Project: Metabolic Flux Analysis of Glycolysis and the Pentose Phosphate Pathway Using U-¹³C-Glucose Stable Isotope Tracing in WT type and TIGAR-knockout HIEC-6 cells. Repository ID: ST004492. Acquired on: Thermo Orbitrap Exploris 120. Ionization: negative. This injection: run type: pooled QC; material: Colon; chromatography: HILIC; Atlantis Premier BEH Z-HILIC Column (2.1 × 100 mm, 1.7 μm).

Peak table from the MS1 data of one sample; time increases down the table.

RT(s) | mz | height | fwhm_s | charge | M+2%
323 | 136.892 | 9.0e5 | 5 | - | -
323 | 250.031 | 7.8e5 | 4 | 1 | -
323 | 114.934 | 4.1e5 | 2 | - | -
323 | 332.034 | 2.8e5 | 4 | - | -
323 | 345.029 | 2.7e5 | 3 | - | -
323 | 316.890 | 1.9e5 | 3 | - | -
323 | 238.913 | 1.9e5 | 3 | - | -
323 | 225.099 | 5.6e5 | 3 | 1 | -
323 | 154.062 | 4.8e5 | 4 | 1 | -
323 | 117.929 | 1.0e6 | 2 | - | -
323 | 248.969 | 6.4e5 | 6 | 1 | -
323 | 247.971 | 3.5e5 | 10 | - | -
324 | 114.934 | 4.7e5 | 2 | - | -
324 | 231.062 | 4.7e5 | 2 | 1 | -
324 | 261.073 | 3.5e5 | 2 | 1 | -
324 | 154.947 | 3.0e5 | 11 | - | -
324 | 192.911 | 9.7e5 | 3 | - | -
324 | 176.895 | 7.4e5 | 5 | - | -
325 | 118.927 | 2.7e5 | 8 | - | -
325 | 99.926 | 2.5e5 | 5 | - | -
325 | 323.029 | 1.8e5 | 3 | - | -
325 | 236.015 | 2.9e5 | 6 | - | -
325 | 172.958 | 2.1e5 | 11 | - | -
326 | 114.934 | 5.0e5 | 3 | - | -
326 | 236.953 | 8.1e5 | 12 | - | -
326 | 191.984 | 3.8e5 | 2 | - | -
326 | 116.972 | 3.3e5 | 4 | - | -
326 | 257.078 | 2.1e5 | 2 | - | -
327 | 345.142 | 2.7e5 | 2 | 1 | -
327 | 89.024 | 3.3e5 | 3 | 1 | -
327 | 168.989 | 5.2e5 | 1 | - | -
327 | 188.056 | 2.1e5 | 1 | - | -
328 | 117.929 | 1.1e6 | 1 | 1 | -
328 | 136.892 | 7.3e5 | 2 | - | -
328 | 305.023 | 4.2e5 | 9 | - | -
328 | 387.026 | 2.3e5 | 10 | - | -
328 | 101.061 | 1.8e5 | 30 | - | -
328 | 223.020 | 2.7e5 | 10 | 1 | -
328 | 334.126 | 2.2e5 | 5 | - | -
329 | 188.056 | 9.2e5 | 2 | 1 | -
329 | 191.984 | 4.0e5 | 2 | - | -
329 | 236.971 | 9.7e5 | 19 | - | -
329 | 399.980 | 2.3e5 | 10 | - | -
329 | 317.977 | 2.3e5 | 10 | - | -
330 | 192.911 | 9.6e5 | 1 | - | -
330 | 130.051 | 4.1e5 | 1 | - | -
330 | 273.883 | 2.9e5 | 12 | - | -
330 | 196.903 | 3.6e5 | 12 | - | -
330 | 480.985 | 2.6e5 | 8 | - | -
330 | 481.983 | 3.6e5 | 9 | - | -
330 | 278.026 | 2.2e5 | 2 | - | -
331 | 114.020 | 5.0e5 | 2 | - | -
331 | 156.030 | 2.1e5 | 2 | - | -
331 | 192.911 | 8.8e5 | 4 | - | -
331 | 98.949 | 2.9e5 | 6 | - | -
331 | 73.029 | 1.3e6 | 1 | - | -
332 | 168.989 | 6.4e5 | 4 | 1 | -
332 | 272.883 | 1.4e6 | 12 | - | -
332 | 171.006 | 4.1e5 | 1 | - | -
332 | 168.989 | 5.2e5 | 2 | - | -
333 | 216.945 | 9.7e5 | 2 | 1 | -
333 | 99.009 | 6.1e5 | 1 | 1 | -
333 | 343.091 | 2.0e5 | 3 | - | -
333 | 814.045 | 1.8e5 | 4 | 1 | -
334 | 732.042 | 6.2e5 | 4 | 1 | -
334 | 136.892 | 9.7e5 | 5 | - | -
334 | 270.932 | 8.7e5 | 1 | - | -
334 | 710.060 | 6.2e5 | 3 | 1 | 10
334 | 960.056 | 3.8e5 | 2 | 2 | -
334 | 656.516 | 3.6e5 | 2 | 2 | -
334 | 953.579 | 3.2e5 | 2 | 1 | -
334 | 303.083 | 2.3e5 | 2 | - | -
334 | 114.949 | 2.1e5 | 4 | - | -
334 | 650.038 | 1.0e6 | 3 | 1 | 6
334 | 662.992 | 6.3e5 | 3 | 1 | 12
334 | 639.047 | 5.9e5 | 2 | 2 | -
334 | 628.558 | 5.8e5 | 2 | 1 | -
334 | 644.031 | 4.9e5 | 2 | - | -
334 | 645.525 | 3.3e5 | 2 | 2 | -
334 | 563.069 | 3.2e5 | 2 | - | -
334 | 743.997 | 2.6e5 | 3 | - | -
334 | 724.046 | 2.6e5 | 2 | 2 | -
334 | 656.016 | 2.3e5 | 2 | - | -
334 | 282.039 | 2.1e5 | 3 | - | -
334 | 645.024 | 2.0e5 | 2 | - | -
334 | 959.557 | 2.0e5 | 2 | - | -
334 | 266.922 | 1.7e6 | 2 | - | -
334 | 178.884 | 1.4e6 | 2 | - | -
334 | 302.534 | 1.3e6 | 2 | 2 | -
334 | 217.854 | 1.2e6 | 2 | 1 | -
334 | 197.895 | 9.5e5 | 2 | 1 | -
334 | 220.895 | 9.3e5 | 2 | - | -
334 | 798.054 | 8.0e5 | 2 | 1 | -
334 | 197.903 | 7.6e5 | 2 | - | -
334 | 250.905 | 7.1e5 | 1 | - | -
334 | 380.945 | 6.9e5 | 1 | - | -
334 | 232.895 | 6.5e5 | 1 | - | -
334 | 398.956 | 6.0e5 | 1 | - | -
334 | 634.534 | 5.9e5 | 2 | 2 | -
334 | 480.184 | 5.7e5 | 4 | 1 | -
334 | 358.948 | 5.4e5 | 2 | - | -
334 | 494.047 | 5.2e5 | 2 | 1 | -
334 | 181.900 | 5.1e5 | 1 | - | -
334 | 661.994 | 5.0e5 | 2 | - | -
334 | 214.859 | 5.0e5 | 2 | - | -
334 | 259.022 | 4.1e5 | 2 | - | -
334 | 228.958 | 3.7e5 | 2 | - | -
334 | 684.051 | 3.6e5 | 1 | - | -
334 | 286.927 | 3.6e5 | 2 | - | -
334 | 164.905 | 3.6e5 | 2 | - | -
334 | 248.957 | 3.6e5 | 1 | - | -
334 | 634.034 | 3.4e5 | 2 | - | -
334 | 193.900 | 3.0e5 | 1 | - | -
334 | 199.851 | 2.6e5 | 2 | - | -
334 | 942.588 | 2.6e5 | 2 | - | -
334 | 294.831 | 2.5e5 | 2 | - | -
334 | 198.893 | 2.4e5 | 2 | - | -
334 | 218.852 | 2.3e5 | 2 | - | -
334 | 178.905 | 2.1e5 | 2 | - | -
334 | 328.883 | 2.0e5 | 2 | - | -
334 | 151.520 | 1.9e5 | 1 | - | -
334 | 112.052 | 1.8e5 | 19 | - | -
334 | 688.997 | 1.8e5 | 1 | - | -
335 | 158.939 | 1.2e6 | 2 | - | -
335 | 202.079 | 1.2e6 | 2 | 1 | -
335 | 820.036 | 7.4e5 | 2 | 1 | -
335 | 111.020 | 4.6e5 | 2 | - | -
335 | 744.995 | 4.1e5 | 3 | 1 | 21
335 | 201.071 | 4.0e5 | 2 | 1 | 18
335 | 399.974 | 4.0e5 | 1 | - | -
335 | 135.895 | 3.9e5 | 7 | - | -
335 | 636.043 | 2.1e5 | 2 | - | -
335 | 832.991 | 1.9e5 | 2 | - | -
335 | 203.087 | 7.6e5 | 2 | - | -
335 | 174.947 | 3.1e5 | 2 | - | -
335 | 98.949 | 2.6e5 | 8 | - | -
335 | 132.900 | 2.2e5 | 6 | - | -
335 | 246.968 | 2.2e5 | 2 | - | -
335 | 741.515 | 2.0e5 | 2 | 2 | -
335 | 180.900 | 8.6e5 | 1 | - | -
335 | 101.024 | 2.3e5 | 2 | - | -
335 | 186.041 | 2.0e5 | 2 | - | -
336 | 200.955 | 2.3e5 | 2 | - | -
336 | 117.929 | 1.1e6 | 5 | - | -
336 | 300.049 | 5.0e5 | 3 | 1 | -
336 | 177.903 | 3.3e5 | 5 | - | -
336 | 196.904 | 2.7e5 | 5 | - | -
336 | 282.958 | 2.6e5 | 5 | - | -
336 | 99.926 | 2.5e5 | 8 | - | -
336 | 236.953 | 8.0e5 | 5 | - | -
336 | 176.895 | 7.3e5 | 2 | - | -
336 | 273.883 | 3.5e5 | 5 | - | -
337 | 136.892 | 5.5e5 | 2 | - | -
337 | 192.911 | 9.8e5 | 3 | - | -
337 | 274.105 | 2.5e5 | 2 | 1 | -
338 | 399.980 | 2.1e5 | 4 | - | -
338 | 480.985 | 2.1e5 | 4 | - | -
338 | 99.926 | 2.2e5 | 2 | - | -
338 | 223.020 | 2.1e5 | 4 | - | -
338 | 154.947 | 2.6e5 | 4 | - | -
339 | 201.026 | 4.9e5 | 12 | 1 | -
339 | 270.003 | 4.2e5 | 17 | - | -
339 | 481.983 | 3.4e5 | 4 | - | -
339 | 236.977 | 2.7e5 | 19 | - | -
339 | 305.023 | 2.6e5 | 4 | - | -
339 | 147.030 | 2.2e5 | 1 | - | -
339 | 317.977 | 2.2e5 | 4 | - | -
339 | 118.927 | 2.8e5 | 5 | - | -
339 | 147.030 | 3.9e5 | 1 | - | -
339 | 129.019 | 2.6e5 | 2 | - | -
340 | 217.854 | 1.2e6 | 1 | - | -
340 | 567.777 | 6.2e5 | 1 | - | -
340 | 426.013 | 4.2e5 | 1 | - | -
340 | 229.012 | 3.3e5 | 1 | - | -
340 | 198.899 | 1.3e6 | 2 | - | -
340 | 202.969 | 8.3e5 | 1 | - | -
340 | 348.843 | 8.2e5 | 8 | - | -
340 | 349.841 | 8.1e5 | 8 | - | -
340 | 196.889 | 5.8e5 | 1 | - | -
340 | 213.908 | 5.2e5 | 3 | - | -
340 | 196.900 | 4.1e5 | 2 | - | -
340 | 254.913 | 9.6e5 | 1 | - | -
341 | 446.820 | 1.3e6 | 7 | - | -
341 | 732.722 | 3.3e5 | 5 | - | -
341 | 667.717 | 3.1e5 | 5 | - | -
341 | 804.790 | 2.9e5 | 5 | - | -
341 | 250.866 | 2.5e5 | 7 | - | -
341 | 201.071 | 1.4e6 | 4 | 1 | -
341 | 412.882 | 1.3e6 | 7 | - | -
341 | 276.861 | 1.1e6 | 7 | - | -
341 | 684.831 | 6.3e5 | 3 | - | -
341 | 397.890 | 4.9e5 | 3 | - | -
341 | 232.902 | 3.6e5 | 7 | - | -
341 | 608.836 | 3.5e5 | 5 | - | -
341 | 606.967 | 2.4e5 | 5 | - | -
341 | 488.877 | 1.5e6 | 4 | - | -
341 | 296.895 | 9.0e5 | 5 | - | -
341 | 80.963 | 7.4e5 | 4 | - | -
341 | 412.870 | 4.1e5 | 7 | - | -
341 | 160.930 | 3.9e5 | 4 | - | -
342 | 398.886 | 1.3e6 | 6 | - | -
342 | 586.854 | 9.0e5 | 4 | - | -
342 | 416.843 | 8.9e5 | 5 | - | -
342 | 260.939 | 6.2e5 | 6 | - | -
342 | 782.808 | 3.5e5 | 3 | - | -
342 | 258.851 | 3.1e5 | 6 | - | -
342 | 134.047 | 2.5e5 | 5 | - | -
342 | 279.949 | 2.2e5 | 4 | - | -
342 | 300.909 | 1.9e5 | 5 | - | -
342 | 298.858 | 5.2e5 | 5 | - | -
342 | 554.779 | 3.2e5 | 4 | - | -
342 | 652.756 | 2.7e5 | 4 | - | -
342 | 706.813 | 2.6e5 | 5 | - | -
342 | 880.784 | 2.5e5 | 2 | - | -
342 | 606.958 | 2.4e5 | 3 | - | -
342 | 618.785 | 2.3e5 | 5 | - | -
342 | 317.869 | 2.2e5 | 2 | - | -
342 | 428.856 | 2.0e5 | 7 | - | -
342 | 198.899 | 9.6e5 | 1 | - | -
342 | 416.850 | 7.6e5 | 5 | - | -
342 | 448.815 | 6.4e5 | 4 | - | -
342 | 534.805 | 6.1e5 | 5 | - | -
342 | 556.787 | 3.3e5 | 5 | - | -
342 | 498.849 | 2.1e5 | 3 | - | -
342 | 610.800 | 5.1e5 | 6 | - | -
342 | 330.879 | 4.7e5 | 7 | - | -
342 | 634.745 | 3.9e5 | 4 | - | -
342 | 212.910 | 2.5e5 | 26 | - | -
342 | 178.973 | 2.3e5 | 6 | - | -
343 | 415.845 | 1.5e6 | 5 | - | -
343 | 331.830 | 2.6e5 | 8 | - | -
343 | 641.091 | 2.3e5 | 132 | - | -
343 | 458.810 | 2.3e5 | 4 | - | -
343 | 388.821 | 2.2e5 | 1 | - | -
343 | 428.847 | 2.1e5 | 7 | - | -
343 | 237.902 | 2.1e5 | 3 | - | -
343 | 510.859 | 5.2e5 | 6 | - | -
343 | 202.932 | 4.9e5 | 6 | - | -
343 | 350.838 | 3.5e5 | 7 | - | -
343 | 654.764 | 3.3e5 | 2 | - | -
343 | 296.870 | 2.3e5 | 4 | - | -
344 | 174.947 | 1.1e6 | 4 | - | -
344 | 585.077 | 2.5e5 | 1 | - | -
344 | 199.899 | 1.9e5 | 10 | - | -
344 | 254.913 | 1.1e6 | 4 | - | -
344 | 318.920 | 3.3e5 | 6 | - | -
344 | 544.797 | 2.6e5 | 7 | - | -
344 | 394.846 | 1.9e5 | 3 | - | -
344 | 535.037 | 1.0e6 | 2 | 1 | -
344 | 229.012 | 6.9e5 | 2 | - | -
344 | 152.986 | 6.4e5 | 2 | - | -
344 | 352.861 | 2.1e5 | 3 | - | -
345 | 728.795 | 2.8e5 | 8 | - | -
345 | 474.813 | 2.4e5 | 5 | - | -
345 | 762.732 | 1.9e5 | 6 | - | -
345 | 388.065 | 1.2e6 | 2 | 1 | -
345 | 168.921 | 2.5e5 | 9 | - | -
346 | 434.864 | 1.1e6 | 9 | - | -
346 | 532.841 | 7.2e5 | 8 | - | -
346 | 630.818 | 4.9e5 | 5 | - | -
346 | 290.088 | 4.8e5 | 2 | - | -
346 | 664.756 | 2.4e5 | 8 | 1 | 53
346 | 231.028 | 6.1e5 | 2 | - | -
346 | 265.148 | 5.3e5 | 6 | - | -
346 | 179.884 | 1.5e6 | 6 | 1 | -
346 | 180.883 | 3.8e5 | 12 | - | -
346 | 676.745 | 2.0e5 | 4 | - | -
346 | 750.777 | 2.0e5 | 6 | - | -
346 | 336.887 | 1.1e6 | 6 | - | -
346 | 567.777 | 5.6e5 | 4 | - | -
346 | 180.900 | 2.9e5 | 9 | - | -
346 | 450.838 | 2.5e5 | 7 | - | -
346 | 470.797 | 2.0e5 | 3 | - | -
347 | 176.890 | 8.0e5 | 9 | - | -
347 | 566.779 | 3.7e5 | 5 | - | -
347 | 554.823 | 3.7e5 | 6 | - | -
347 | 468.802 | 3.5e5 | 7 | - | -
347 | 130.087 | 3.2e5 | 11 | - | -
347 | 652.800 | 2.9e5 | 4 | - | -
347 | 378.875 | 2.2e5 | 4 | - | -
347 | 195.992 | 2.1e5 | 2 | - | -
347 | 687.736 | 2.1e5 | 3 | - | -
347 | 469.800 | 6.5e5 | 7 | - | -
347 | 318.877 | 5.4e5 | 13 | - | -
347 | 134.895 | 8.3e5 | 2 | - | -
347 | 336.828 | 3.8e5 | 7 | - | -
348 | 116.929 | 1.4e6 | 3 | - | -
348 | 817.920 | 4.2e5 | 2 | 1 | -
348 | 561.016 | 3.4e5 | 2 | - | -
348 | 589.759 | 2.6e5 | 8 | - | -
348 | 804.966 | 2.5e5 | 2 | - | -
348 | 816.921 | 1.9e5 | 2 | - | -
348 | 587.030 | 7.6e5 | 2 | 1 | -
348 | 241.012 | 7.3e5 | 2 | - | -
348 | 323.029 | 4.2e5 | 2 | - | -
348 | 782.984 | 3.6e5 | 2 | - | -
348 | 563.032 | 1.7e6 | 2 | 1 | -
348 | 354.839 | 5.4e5 | 4 | 1 | -
348 | 664.973 | 3.6e5 | 2 | 1 | -
348 | 706.989 | 3.1e5 | 2 | - | -
348 | 535.037 | 2.8e5 | 2 | - | -
349 | 278.810 | 1.5e6 | 7 | - | -
349 | 276.815 | 1.9e5 | 5 | - | -
349 | 168.981 | 9.0e5 | 3 | - | -
349 | 210.029 | 1.6e6 | 1 | 1 | -
349 | 525.941 | 3.2e5 | 3 | - | -
349 | 645.900 | 2.4e5 | 3 | - | -
349 | 560.877 | 1.9e5 | 2 | - | -
349 | 116.929 | 1.7e6 | 2 | - | -
349 | 547.923 | 4.0e5 | 3 | - | -
349 | 195.992 | 3.0e5 | 3 | - | -
349 | 217.083 | 2.7e5 | 2 | - | -
350 | 268.916 | 1.5e6 | 4 | - | -
350 | 210.008 | 1.3e6 | 2 | 1 | 6
350 | 421.064 | 6.9e5 | 2 | - | -
350 | 308.006 | 6.3e5 | 2 | 1 | -
350 | 329.987 | 5.4e5 | 2 | - | -
350 | 427.964 | 5.3e5 | 3 | - | -
350 | 519.041 | 4.1e5 | 2 | - | -
350 | 89.024 | 4.0e5 | 14 | - | -
350 | 356.999 | 3.9e5 | 3 | - | -
350 | 405.982 | 3.0e5 | 2 | - | -
350 | 269.916 | 2.0e5 | 4 | - | -
350 | 298.927 | 2.0e5 | 3 | - | -
350 | 192.018 | 3.9e5 | 2 | - | -
350 | 639.000 | 3.4e5 | 2 | - | -
350 | 541.023 | 3.2e5 | 2 | - | -
350 | 120.981 | 2.4e5 | 2 | - | -
350 | 179.892 | 2.1e5 | 5 | - | -
350 | 232.010 | 2.0e5 | 2 | - | -
350 | 166.018 | 2.0e5 | 2 | - | -
350 | 112.052 | 2.7e5 | 26 | - | -
350 | 199.851 | 2.3e5 | 3 | - | -
351 | 294.826 | 1.1e6 | 7 | - | -
351 | 497.102 | 3.2e5 | 2 | 1 | -
351 | 234.976 | 1.6e6 | 6 | - | -
351 | 298.819 | 6.7e5 | 6 | - | -
351 | 176.890 | 3.7e5 | 3 | - | -
351 | 99.926 | 1.9e5 | 4 | - | -
351 | 240.018 | 4.9e5 | 2 | 1 | -
352 | 339.944 | 6.2e5 | 2 | - | -
352 | 140.012 | 4.7e5 | 2 | - | -
352 | 279.810 | 3.2e5 | 7 | - | -
352 | 176.056 | 2.7e5 | 2 | - | -
352 | 179.884 | 6.6e5 | 2 | - | -
352 | 256.862 | 5.7e5 | 8 | - | -
352 | 141.017 | 1.0e6 | 3 | - | -
352 | 589.759 | 2.1e5 | 7 | - | -
352 | 219.062 | 2.0e5 | 2 | - | -
352 | 445.053 | 1.7e6 | 2 | 1 | -
352 | 554.823 | 2.2e5 | 6 | - | -
353 | 467.091 | 1.0e6 | 2 | 1 | 7
353 | 154.966 | 4.8e5 | 1 | - | -
353 | 275.872 | 3.7e5 | 8 | 1 | -
353 | 165.019 | 3.3e5 | 1 | - | -
353 | 176.895 | 2.8e5 | 2 | - | -
353 | 85.029 | 9.5e5 | 1 | - | -
353 | 456.846 | 3.0e5 | 8 | - | -
353 | 121.030 | 2.7e5 | 2 | - | -
353 | 334.839 | 2.4e5 | 9 | 1 | -
354 | 352.850 | 3.4e5 | 8 | - | -
354 | 154.966 | 7.3e5 | 2 | - | -
355 | 141.017 | 9.9e5 | 3 | - | -
355 | 259.022 | 9.2e5 | 2 | - | -
355 | 201.025 | 4.2e5 | 12 | - | -
355 | 388.958 | 9.0e5 | 3 | 1 | -
355 | 134.047 | 2.6e5 | 30 | - | -
355 | 115.004 | 2.1e5 | 1 | - | -
355 | 289.033 | 9.6e5 | 3 | - | -
355 | 111.009 | 1.5e6 | 2 | 1 | -
355 | 71.014 | 3.1e5 | 2 | - | -
356 | 238.910 | 1.9e5 | 11 | - | -
356 | 192.911 | 6.3e5 | 4 | - | -
356 | 176.895 | 4.6e5 | 3 | - | -
357 | 141.017 | 1.0e6 | 1 | - | -
357 | 138.971 | 8.5e5 | 2 | - | -
357 | 295.831 | 8.4e5 | 11 | - | -
357 | 276.821 | 3.4e5 | 10 | - | -
357 | 270.003 | 3.3e5 | 25 | - | -
357 | 94.981 | 4.4e5 | 2 | - | -
357 | 198.918 | 3.5e5 | 5 | - | -
357 | 99.926 | 1.9e5 | 3 | - | -
358 | 199.851 | 4.2e5 | 11 | - | -
358 | 292.837 | 3.8e5 | 9 | - | -
358 | 287.985 | 2.3e5 | 2 | - | -
358 | 214.859 | 1.0e6 | 9 | - | -
358 | 141.017 | 1.0e6 | 3 | - | -
358 | 180.842 | 2.1e5 | 8 | - | -
358 | 99.926 | 2.4e5 | 2 | - | -
359 | 192.911 | 9.2e5 | 3 | - | -
359 | 350.860 | 4.1e5 | 6 | - | -
359 | 296.829 | 2.3e5 | 11 | - | -
359 | 130.087 | 2.3e5 | 28 | - | -
359 | 289.033 | 1.0e6 | 2 | 1 | -
359 | 117.929 | 8.6e5 | 2 | - | -
359 | 388.958 | 8.1e5 | 2 | 1 | -
359 | 218.852 | 4.7e5 | 12 | - | -
359 | 168.991 | 4.2e5 | 2 | - | -
359 | 266.922 | 2.0e5 | 2 | - | -
359 | 269.916 | 4.2e5 | 2 | 1 | -
